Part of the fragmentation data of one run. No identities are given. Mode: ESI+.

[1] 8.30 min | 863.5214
m/z (Th)	I
97.094	0.035
121.084	0.041
141.166	0.043
157.115	0.042
224.157	0.060
227.125	0.036
239.141	0.033
275.074	0.033
369.203	0.037
397.241	0.043
398.388	0.032
411.365	0.058
431.284	0.033
446.243	0.051
457.235	0.032
549.302	0.036
551.280	0.070
614.186	0.032
666.558	0.032
675.104	0.034
726.556	0.035
863.518	1.000

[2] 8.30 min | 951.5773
m/z (Th)	I
177.121	0.042
195.121	0.038
221.129	0.038
232.897	0.038
247.173	0.036
331.187	0.046
365.134	0.060
411.365	0.043
432.226	0.052
433.152	0.037
444.197	0.039
477.229	0.062
478.254	0.056
479.249	0.070
516.510	0.046
537.274	0.038
539.264	0.042
652.916	0.039
725.554	0.092
811.711	0.038
950.012	0.040
951.577	1.000

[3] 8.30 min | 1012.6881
m/z (Th)	I
159.108	0.089
177.107	0.090
178.120	0.083
185.186	0.157
273.236	0.126
323.122	0.087
337.099	0.152
349.695	0.097
359.109	0.103
362.858	0.089
365.226	0.091
449.969	0.115
501.371	0.081
547.520	0.086
549.294	0.086
551.262	0.079
648.894	0.097
661.378	0.083
935.470	0.081
995.661	1.000
996.669	0.446
997.665	0.118

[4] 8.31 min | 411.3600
m/z (Th)	I
89.052	0.420
98.063	0.533
121.058	0.722
157.096	0.663
159.114	0.651
160.114	0.509
163.145	0.598
171.114	0.598
183.057	0.479
189.118	0.420
190.113	0.420
198.223	0.692
205.088	0.444
211.166	0.473
213.154	0.450
253.191	0.515
256.166	0.663
264.236	0.402
285.173	0.420
355.221	0.438
411.358	1.000

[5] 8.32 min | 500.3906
m/z (Th)	I
106.074	0.258
112.077	0.304
121.058	0.409
133.115	0.255
149.055	0.357
159.085	0.326
165.087	0.628
168.036	0.274
257.109	0.258
279.220	0.268
295.189	0.280
315.176	0.446
316.189	0.302
333.280	0.480
367.117	0.335
371.275	0.277
402.286	0.292
427.305	0.446
437.265	0.323
467.315	0.280
497.352	1.000
498.289	0.412

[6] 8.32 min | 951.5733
m/z (Th)	I
125.053	0.039
133.080	0.088
215.163	0.041
363.952	0.055
365.131	0.053
396.727	0.057
413.384	0.050
429.373	0.042
481.345	0.043
482.054	0.041
482.214	0.039
495.248	0.046
499.380	0.052
508.728	0.037
510.932	0.050
593.488	0.039
673.619	0.047
725.552	0.046
759.932	0.039
947.610	0.041
949.509	0.042
951.576	1.000

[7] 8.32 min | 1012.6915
m/z (Th)	I
135.114	0.103
141.158	0.264
177.110	0.138
221.135	0.224
226.101	0.108
273.241	0.425
411.338	0.092
503.302	0.215
520.379	0.096
523.269	0.107
548.041	0.122
575.629	0.099
587.667	0.121
615.415	0.092
617.364	0.151
635.384	0.175
954.468	0.104
995.669	1.000
996.656	0.698
997.663	0.322
998.669	0.114
1009.615	0.104

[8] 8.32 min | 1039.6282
m/z (Th)	I
95.076	0.072
115.070	0.067
175.103	0.062
233.123	0.060
233.165	0.108
249.183	0.079
261.087	0.072
328.254	0.071
337.098	0.156
446.994	0.066
558.334	0.072
622.792	0.068
628.285	0.067
633.856	0.079
643.337	0.061
658.318	0.079
661.617	0.072
725.557	0.128
803.408	0.067
1035.632	0.101
1037.483	0.080
1039.630	1.000

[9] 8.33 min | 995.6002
m/z (Th)	I
183.096	0.036
273.233	0.030
283.029	0.033
371.218	0.034
396.727	0.032
399.241	0.031
420.285	0.031
444.222	0.031
493.006	0.036
516.931	0.035
527.330	0.036
579.309	0.034
588.969	0.038
667.451	0.039
679.235	0.041
683.434	0.037
686.454	0.039
700.226	0.033
725.547	0.061
894.265	0.036
993.526	0.035
995.605	1.000

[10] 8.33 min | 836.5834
m/z (Th)	I
115.072	0.123
127.037	0.122
177.108	0.130
184.072	0.183
185.128	0.110
229.214	0.329
273.237	0.179
275.083	0.130
293.208	0.141
365.132	0.770
366.135	0.186
413.320	0.113
495.254	1.000
496.258	0.433
503.297	0.146
547.326	0.178
591.355	0.159
819.550	0.955
820.566	0.237
821.567	0.292
822.569	0.128
833.534	0.183

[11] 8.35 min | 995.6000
m/z (Th)	I
173.125	0.048
233.210	0.059
259.165	0.045
264.087	0.061
292.173	0.055
367.143	0.055
433.203	0.053
454.738	0.053
513.968	0.048
532.696	0.053
617.925	0.063
634.863	0.053
642.696	0.079
678.909	0.050
709.504	0.066
730.976	0.056
737.361	0.062
773.014	0.048
907.506	0.047
962.978	0.090
993.577	0.048
995.601	1.000

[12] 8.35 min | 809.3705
m/z (Th)	I
184.071	0.065
337.106	0.164
338.110	0.038
365.128	0.029
393.189	0.025
439.194	0.031
491.335	0.021
495.255	1.000
496.254	0.232
497.258	0.054

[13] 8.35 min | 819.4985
m/z (Th)	I
133.076	0.063
168.111	0.043
184.071	0.188
221.128	0.041
256.161	0.042
291.210	0.048
337.104	0.053
348.181	0.045
365.131	0.122
411.364	0.041
477.247	0.046
479.258	0.039
509.270	0.046
615.421	0.044
630.962	0.041
679.402	0.040
720.499	0.042
733.505	0.040
779.455	0.038
815.538	0.047
816.466	0.071
819.499	1.000

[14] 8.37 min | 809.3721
m/z (Th)	I
105.029	0.043
107.048	0.038
147.081	0.038
184.070	0.074
185.070	0.076
207.992	0.039
211.101	0.050
271.046	0.038
283.264	0.093
337.102	0.224
338.111	0.049
366.136	0.047
384.192	0.041
393.182	0.043
465.337	0.053
493.328	0.047
495.184	0.041
495.255	1.000
496.254	0.268
497.264	0.168
695.478	0.040
807.496	0.039

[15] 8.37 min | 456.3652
m/z (Th)	I
89.057	0.359
89.102	0.284
93.065	0.300
94.071	0.265
95.081	0.414
107.080	0.676
119.082	0.278
120.087	0.362
121.061	1.000
123.113	0.330
131.083	0.365
145.096	0.227
160.114	0.430
165.132	0.254
169.083	0.235
173.128	0.368
174.143	0.251
189.160	0.297
217.152	0.232
226.220	0.235
269.076	0.286
337.108	0.251

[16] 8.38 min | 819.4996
m/z (Th)	I
81.065	0.045
149.056	0.043
184.068	0.062
221.130	0.040
226.946	0.055
285.188	0.038
365.131	0.042
491.345	0.042
507.352	0.047
515.280	0.076
542.427	0.038
589.398	0.040
597.434	0.039
636.587	0.044
642.482	0.055
651.344	0.039
667.476	0.044
673.344	0.038
735.345	0.040
816.544	0.053
817.531	0.039
819.498	1.000

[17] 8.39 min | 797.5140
m/z (Th)	I
136.069	0.049
144.075	0.050
153.122	0.047
164.917	0.047
184.067	0.073
245.219	0.049
259.176	0.050
278.021	0.053
323.093	0.064
325.202	0.046
337.107	0.156
339.165	0.051
365.130	0.070
367.117	0.158
401.279	0.102
445.314	0.070
471.354	0.047
483.373	0.091
504.292	0.049
525.241	0.052
542.488	0.050
797.510	1.000

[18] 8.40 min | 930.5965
m/z (Th)	I
172.100	0.056
177.111	0.060
221.139	0.052
227.133	0.081
271.170	0.071
337.096	0.195
383.248	0.080
384.192	0.053
411.134	0.061
489.341	0.052
505.307	0.074
510.947	0.052
521.358	0.057
534.664	0.077
535.346	0.053
616.425	0.060
724.558	0.067
725.550	0.051
753.265	0.055
927.478	0.077
927.644	0.057
930.599	1.000

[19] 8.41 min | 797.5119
m/z (Th)	I
133.079	0.102
153.130	0.052
163.022	0.062
262.250	0.081
269.135	0.069
275.170	0.048
277.235	0.049
326.216	0.052
337.103	0.183
356.358	0.049
365.140	0.088
366.130	0.048
367.122	0.050
422.399	0.050
445.317	0.057
483.381	0.164
485.295	0.047
616.419	0.051
776.539	0.134
793.493	0.059
795.418	0.057
797.508	1.000

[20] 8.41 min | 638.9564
m/z (Th)	I
99.074	0.048
111.114	0.042
115.070	0.062
117.087	0.146
157.118	0.045
175.128	0.127
227.133	0.047
233.168	0.065
291.149	0.048
291.208	0.056
309.234	0.049
320.228	0.054
323.145	0.047
325.195	1.000
325.272	0.065
326.193	0.157
337.101	0.946
338.108	0.165
349.260	0.074
389.247	0.062
395.363	0.132
637.384	0.097

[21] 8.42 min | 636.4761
m/z (Th)	I
117.085	0.241
133.078	0.066
175.130	0.514
202.130	0.061
233.174	0.192
234.173	0.070
291.210	0.076
325.197	0.594
325.266	0.097
326.196	0.105
337.102	1.000
338.106	0.132
389.246	0.064
407.297	0.080
429.277	0.085
445.273	0.063
447.287	0.061
630.443	0.065
633.360	0.094
633.403	0.120
633.437	0.088
634.469	0.103

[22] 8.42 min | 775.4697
m/z (Th)	I
83.045	0.068
89.049	0.051
133.081	0.046
146.062	0.068
149.055	0.053
169.025	0.046
184.067	0.105
247.203	0.063
273.236	0.089
301.186	0.044
337.104	0.054
347.238	0.045
365.127	0.081
396.379	0.046
453.172	0.055
534.285	0.051
579.472	0.048
610.467	0.048
772.476	0.096
773.427	0.051
773.466	0.057
775.472	1.000

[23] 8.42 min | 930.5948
m/z (Th)	I
147.094	0.131
278.896	0.105
284.172	0.095
306.860	0.094
327.199	0.102
337.102	0.312
338.114	0.207
390.212	0.138
467.228	0.116
485.844	0.102
504.291	0.101
533.380	0.094
537.312	0.098
615.422	0.234
637.680	0.108
686.431	0.095
864.530	0.165
927.423	0.134
927.466	0.099
927.594	0.229
928.457	0.213
930.601	1.000

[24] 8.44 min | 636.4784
m/z (Th)	I
117.086	0.316
141.095	0.068
157.121	0.067
175.131	0.245
204.156	0.081
233.172	0.127
249.252	0.063
291.208	0.122
302.206	0.078
313.202	0.073
325.197	0.991
326.200	0.071
337.103	1.000
338.110	0.057
388.252	0.075
411.365	0.115
425.314	0.097
447.286	0.081
466.331	0.063
500.326	0.079
564.393	0.059
633.464	0.123

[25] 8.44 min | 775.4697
m/z (Th)	I
163.147	0.049
176.004	0.053
179.142	0.037
184.071	0.070
230.142	0.040
337.093	0.095
379.217	0.049
385.267	0.042
387.287	0.040
399.226	0.036
409.273	0.048
411.367	0.035
431.328	0.040
455.354	0.036
463.294	0.039
465.305	0.039
578.476	0.039
667.985	0.036
730.486	0.052
773.341	0.040
773.474	0.057
775.468	1.000

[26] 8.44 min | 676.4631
m/z (Th)	I
138.088	0.032
163.074	0.033
184.070	0.146
323.185	0.024
337.102	0.399
338.107	0.038
365.133	1.000
366.135	0.082
496.397	0.038
512.428	0.069
513.431	0.022
514.408	0.105
515.411	0.045

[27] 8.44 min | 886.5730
m/z (Th)	I
217.157	0.052
221.119	0.051
229.146	0.066
273.220	0.055
283.020	0.073
283.262	0.056
287.236	0.051
337.100	0.110
364.151	0.052
367.110	0.054
370.189	0.065
399.225	0.069
489.340	0.056
506.420	0.060
514.996	0.052
533.363	0.056
628.557	0.054
706.381	0.052
883.579	0.051
884.506	0.059
884.605	0.078
886.570	1.000

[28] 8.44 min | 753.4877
m/z (Th)	I
123.092	0.092
133.095	0.086
163.142	0.063
184.072	0.178
187.130	0.062
193.076	0.075
221.119	0.080
227.120	0.141
323.090	0.101
337.103	0.141
361.270	0.135
365.129	0.140
367.116	0.061
387.290	0.160
389.168	0.063
390.284	0.081
445.330	0.081
489.328	0.068
611.314	0.068
611.542	0.104
733.512	0.061
753.491	1.000

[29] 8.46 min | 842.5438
m/z (Th)	I
133.083	0.068
135.047	0.060
142.167	0.057
199.107	0.066
283.263	0.111
300.106	0.057
365.135	0.150
367.122	0.092
367.247	0.078
441.221	0.066
475.338	0.079
497.261	0.275
498.278	0.082
528.359	0.060
529.332	0.079
601.305	0.133
602.315	0.081
769.353	0.057
776.503	0.079
795.570	0.113
840.584	0.065
842.546	1.000

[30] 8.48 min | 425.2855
m/z (Th)	I
101.056	0.042
106.983	0.034
113.054	0.037
145.094	0.036
149.050	0.036
151.073	0.047
152.995	0.123
161.093	0.038
161.135	0.045
163.978	0.033
164.918	0.040
197.130	0.035
199.147	0.040
226.169	0.047
233.190	0.037
241.146	0.034
244.187	0.048
265.195	0.041
277.134	0.040
311.228	0.035
372.297	0.038
425.283	1.000

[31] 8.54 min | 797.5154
m/z (Th)	I
109.097	0.027
184.067	0.069
209.111	0.028
217.102	0.040
222.174	0.029
337.104	0.177
338.117	0.025
367.101	0.053
401.289	0.049
446.339	0.026
460.267	0.033
481.200	0.025
481.275	1.000
481.365	0.025
482.277	0.186
483.384	0.073
513.228	0.025
527.249	0.025
601.218	0.029
601.313	0.060
795.537	0.067
797.514	0.657

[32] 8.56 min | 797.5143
m/z (Th)	I
177.105	0.036
184.064	0.042
323.098	0.026
337.103	0.346
338.106	0.074
367.112	0.049
401.279	0.020
480.320	0.020
481.275	1.000
482.280	0.261
483.287	0.080
483.379	0.066
560.354	0.030
601.324	0.060
797.514	0.576

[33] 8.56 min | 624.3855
m/z (Th)	I
123.111	0.069
133.084	0.097
164.918	0.070
180.987	0.545
234.998	0.081
237.046	0.156
262.994	1.000
265.002	0.087
279.231	0.066
281.000	0.091
293.114	0.068
319.056	0.313
320.062	0.117
325.195	0.082
337.101	0.143
393.139	0.119
401.287	0.108
449.189	0.292
482.273	0.069
523.262	0.098
621.421	0.189
622.404	0.116

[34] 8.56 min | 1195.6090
m/z (Th)	I
167.073	0.037
184.070	0.030
279.139	0.029
393.214	0.028
565.349	0.029
599.432	0.030
601.307	0.188
602.312	0.111
617.289	1.000
618.295	0.277
619.301	0.098
619.432	0.034
620.282	0.047
627.526	0.037
642.289	0.040
666.621	0.042
725.555	0.090
726.556	0.047
804.555	0.031
839.478	0.028
886.137	0.034
1192.768	0.038

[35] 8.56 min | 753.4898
m/z (Th)	I
119.083	0.067
122.103	0.047
123.084	0.057
175.110	0.052
177.112	0.046
178.121	0.065
184.068	0.126
189.170	0.051
295.228	0.053
361.273	0.189
362.268	0.086
363.285	0.057
387.290	0.101
390.278	0.078
401.290	0.089
445.309	0.082
601.303	0.105
601.339	0.055
609.528	0.067
610.519	0.066
751.529	0.113
753.488	1.000

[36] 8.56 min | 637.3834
m/z (Th)	I
115.072	0.239
121.097	0.084
150.058	0.091
165.158	0.112
180.988	0.117
229.154	0.084
262.249	0.087
262.991	0.177
304.222	0.084
321.103	0.087
325.196	0.697
326.197	0.335
330.192	0.108
337.103	1.000
337.244	0.087
399.371	0.084
435.217	0.102
483.272	0.086
506.255	0.084
634.483	0.166
635.419	0.168
637.382	0.171

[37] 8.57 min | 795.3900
m/z (Th)	I
177.109	0.027
184.073	0.030
230.220	0.029
273.245	0.023
337.102	0.410
338.106	0.088
383.288	0.023
401.285	0.022
415.240	0.023
425.214	0.021
479.251	0.025
481.276	1.000
482.280	0.219
483.293	0.045
483.375	0.092
542.481	0.032
601.316	0.029
725.562	0.022
775.535	0.107
776.536	0.065
777.536	0.022
791.479	0.027

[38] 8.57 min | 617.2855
m/z (Th)	I
46.998	0.148
109.061	0.138
117.085	0.160
133.082	0.155
167.059	0.162
169.025	0.211
195.124	0.160
263.239	0.165
269.133	0.228
337.101	0.255
351.139	0.170
365.144	0.151
387.333	0.130
390.158	0.135
425.214	0.137
431.106	0.397
487.160	0.255
561.245	0.375
562.244	0.288
613.406	0.191
614.411	0.738
615.422	1.000

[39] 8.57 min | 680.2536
m/z (Th)	I
184.070	0.043
337.101	0.463
338.105	0.134
365.134	1.000
366.138	0.245
367.139	0.021
613.405	0.021

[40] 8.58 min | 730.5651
m/z (Th)	I
89.055	0.406
149.055	0.254
177.108	0.722
178.200	0.232
184.073	1.000
193.102	0.203
211.241	0.344
258.192	0.209
295.226	0.297
299.291	0.209
385.277	0.250
415.255	0.203
416.263	0.246
421.268	0.222
483.368	0.209
543.487	0.376
601.304	0.222
613.405	0.219
713.540	0.494
715.536	0.232
727.482	0.323
728.512	0.329

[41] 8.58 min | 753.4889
m/z (Th)	I
119.081	0.104
122.108	0.050
134.101	0.053
164.918	0.064
184.068	0.180
216.917	0.065
292.299	0.059
323.084	0.062
337.094	0.078
361.269	0.173
362.272	0.062
365.135	0.103
387.291	0.075
390.272	0.068
402.287	0.060
437.216	0.070
445.319	0.072
481.266	0.050
551.292	0.070
613.415	0.073
732.511	0.050
753.490	1.000

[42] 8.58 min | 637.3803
m/z (Th)	I
115.074	0.104
117.088	0.081
131.082	0.085
133.078	0.089
173.114	0.092
176.094	0.091
177.098	0.099
269.104	0.081
269.134	0.091
325.194	1.000
326.198	0.266
337.098	0.668
338.105	0.379
367.115	0.083
387.228	0.159
395.367	0.147
420.294	0.113
427.252	0.082
507.347	0.085
563.402	0.107
635.372	0.132
635.428	0.116

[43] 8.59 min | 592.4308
m/z (Th)	I
180.984	0.178
198.999	0.086
234.996	0.107
237.051	0.188
244.977	0.143
262.993	1.000
271.198	0.123
281.132	0.125
293.115	0.251
319.055	0.712
337.103	0.186
338.100	0.165
349.176	0.229
375.117	0.483
393.131	0.333
411.357	0.132
429.378	0.227
449.192	0.742
505.258	0.203
523.262	0.114
579.331	0.183
590.363	0.088

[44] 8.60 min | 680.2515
m/z (Th)	I
337.103	0.457
338.105	0.106
365.134	1.000
366.136	0.219
367.136	0.035

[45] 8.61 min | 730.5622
m/z (Th)	I
155.110	0.116
175.113	0.107
177.108	0.409
183.136	0.125
184.070	1.000
185.076	0.112
227.129	0.252
239.150	0.118
245.218	0.108
260.235	0.265
291.190	0.181
293.281	0.122
337.105	0.281
363.175	0.116
363.279	0.136
401.256	0.119
536.398	0.116
542.493	0.114
543.492	0.107
613.413	0.193
727.442	0.142
728.511	0.222

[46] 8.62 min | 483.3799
m/z (Th)	I
97.061	0.101
109.059	0.084
111.041	0.066
126.081	0.079
138.084	0.174
175.111	0.086
183.116	0.086
199.145	0.095
203.167	0.070
214.127	0.066
242.191	0.076
280.272	0.083
283.251	0.088
337.103	0.167
365.316	0.077
367.127	0.082
401.333	0.065
463.319	0.074
480.267	0.099
481.277	0.093
481.361	0.336
483.378	1.000

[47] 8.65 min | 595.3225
m/z (Th)	I
99.004	0.072
111.077	0.063
125.098	0.068
149.018	0.067
152.988	0.073
154.096	0.067
157.099	0.067
173.079	0.067
180.986	0.472
198.996	0.209
199.125	0.082
236.005	0.074
244.982	0.193
245.999	0.074
253.046	0.069
259.246	0.073
262.991	1.000
263.998	0.140
277.213	0.107
319.053	0.182
336.226	0.069
412.144	0.067

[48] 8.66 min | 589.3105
m/z (Th)	I
89.054	0.087
109.025	0.085
143.031	0.119
149.093	0.113
149.132	0.123
163.050	0.190
181.056	0.082
189.036	0.113
199.158	0.098
209.055	1.000
227.180	0.086
265.117	0.210
266.120	0.111
281.063	0.107
309.056	0.110
376.297	0.095
379.206	0.130
397.218	0.099
411.359	0.106
525.281	0.083
587.414	0.151
589.311	0.203

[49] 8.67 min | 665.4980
m/z (Th)	I
117.086	0.645
137.101	0.186
147.050	0.123
157.120	0.136
175.129	1.000
186.117	0.224
215.155	0.125
233.169	0.675
291.213	0.360
325.191	0.506
337.098	0.322
338.105	0.167
365.127	0.622
366.132	0.217
389.247	0.137
407.305	0.237
447.287	0.298
484.434	0.185
502.436	0.137
505.335	0.199
663.434	0.195
663.485	0.147

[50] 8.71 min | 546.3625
m/z (Th)	I
169.047	0.091
177.053	0.156
179.066	0.266
180.068	0.037
195.063	0.091
205.046	0.134
207.062	0.218
223.057	0.768
224.059	0.070
225.070	0.061
233.041	0.063
241.068	0.147
251.052	1.000
252.055	0.107
269.065	0.264
270.066	0.044
279.121	0.118
297.131	0.039
307.115	0.084
325.126	0.134
337.102	0.102
381.188	0.061

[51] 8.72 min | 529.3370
m/z (Th)	I
151.071	0.060
165.053	0.035
167.067	0.048
169.046	0.094
177.054	0.251
177.085	0.055
178.056	0.043
179.067	0.280
195.061	0.119
205.047	0.185
207.062	0.181
223.057	1.000
224.063	0.104
225.067	0.085
233.041	0.053
241.066	0.173
251.054	0.813
252.055	0.057
269.064	0.197
279.116	0.080
353.334	0.036
526.380	0.036

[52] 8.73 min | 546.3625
m/z (Th)	I
151.073	0.043
169.046	0.053
177.051	0.231
178.056	0.040
179.067	0.204
195.061	0.088
205.046	0.137
207.062	0.239
223.057	0.767
224.059	0.079
233.042	0.041
241.067	0.167
251.052	1.000
252.055	0.124
269.063	0.280
279.120	0.110
280.122	0.036
297.130	0.058
307.114	0.119
325.126	0.109
337.101	0.056
543.382	0.033

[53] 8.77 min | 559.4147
m/z (Th)	I
95.083	0.094
97.060	0.204
99.081	0.102
104.075	0.092
109.096	0.112
120.087	0.113
125.055	0.100
131.083	0.091
135.113	0.109
144.112	0.098
151.110	0.128
207.127	0.109
209.149	0.296
226.946	0.109
227.158	0.123
255.226	0.094
267.117	0.094
337.101	0.096
355.071	0.122
523.463	0.128
557.431	0.159
559.419	1.000

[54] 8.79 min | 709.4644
m/z (Th)	I
86.090	0.024
137.128	0.024
146.091	0.026
161.126	0.026
184.070	0.510
185.073	0.085
186.072	0.038
189.113	0.025
232.905	0.030
243.093	0.026
279.057	0.029
326.262	0.026
337.105	0.045
357.266	0.033
365.132	1.000
366.136	0.223
367.131	0.043
401.284	0.060
411.357	0.030
706.481	0.024
707.463	0.057
709.459	0.317

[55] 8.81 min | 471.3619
m/z (Th)	I
93.068	0.047
97.096	0.031
109.096	0.035
119.084	0.024
122.099	0.033
133.061	0.028
135.112	0.037
155.017	0.034
165.129	0.031
183.117	0.029
187.109	0.027
247.168	0.046
264.265	0.024
275.141	0.040
279.222	0.045
283.109	0.028
337.099	0.030
393.357	0.027
454.366	0.041
456.305	0.029
469.398	0.038
471.364	1.000

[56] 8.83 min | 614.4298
m/z (Th)	I
73.022	0.040
94.025	0.041
107.080	0.040
111.077	0.041
149.130	0.056
151.112	0.042
176.154	0.045
197.129	0.045
199.022	0.040
203.013	0.121
257.186	0.041
267.091	0.041
293.061	0.058
299.268	0.040
313.268	0.041
337.103	0.051
343.158	0.044
409.377	0.043
415.242	0.084
612.371	0.046
612.423	0.086
614.433	1.000

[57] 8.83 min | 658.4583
m/z (Th)	I
95.082	0.111
117.085	0.321
157.106	0.144
165.078	0.105
197.227	0.101
203.174	0.105
213.101	0.101
217.174	0.123
233.166	0.174
311.270	0.138
337.105	0.180
339.025	0.110
341.162	0.116
411.331	0.163
419.122	0.107
614.575	0.103
643.455	0.187
644.463	0.122
653.317	0.107
655.432	0.103
655.496	0.162
658.454	1.000

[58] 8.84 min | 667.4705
m/z (Th)	I
115.073	0.114
130.095	0.040
173.113	0.061
176.120	0.045
214.136	0.091
215.159	0.044
289.185	0.052
291.218	0.057
309.279	0.041
325.198	0.150
326.202	0.050
337.098	0.109
353.244	0.042
357.259	0.042
365.132	0.282
366.145	0.085
430.305	0.061
619.403	0.041
658.954	0.040
660.944	0.042
664.431	0.057
665.436	1.000

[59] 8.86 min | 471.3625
m/z (Th)	I
93.066	0.102
105.027	0.060
109.095	0.066
110.056	0.056
127.074	0.069
128.105	0.074
163.109	0.047
180.991	0.049
193.169	0.057
195.026	0.080
201.164	0.068
215.141	0.068
261.125	0.071
271.133	0.050
330.206	0.054
341.157	0.055
387.285	0.059
411.326	0.054
438.354	0.067
439.253	0.060
469.281	0.047
471.364	1.000

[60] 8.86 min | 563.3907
m/z (Th)	I
107.078	0.037
119.085	0.030
123.038	0.035
165.086	0.084
177.115	0.042
207.094	0.139
207.132	0.487
207.193	0.029
208.137	0.049
215.124	0.044
235.126	0.034
237.074	0.042
249.140	0.098
251.127	0.155
252.127	0.032
252.153	0.031
255.234	0.033
267.164	0.069
298.145	0.035
309.276	1.000
310.281	0.328
337.233	0.044

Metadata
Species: Homo sapiens
Acquired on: maXis
Study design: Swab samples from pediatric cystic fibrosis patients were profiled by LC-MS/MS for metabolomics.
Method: maXis LC-MS/MS
Clinical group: pediatric cystic fibrosis
Dataset: Pediatric CF samples
Keywords: Cystic fibrosis, pediatric
MassIVE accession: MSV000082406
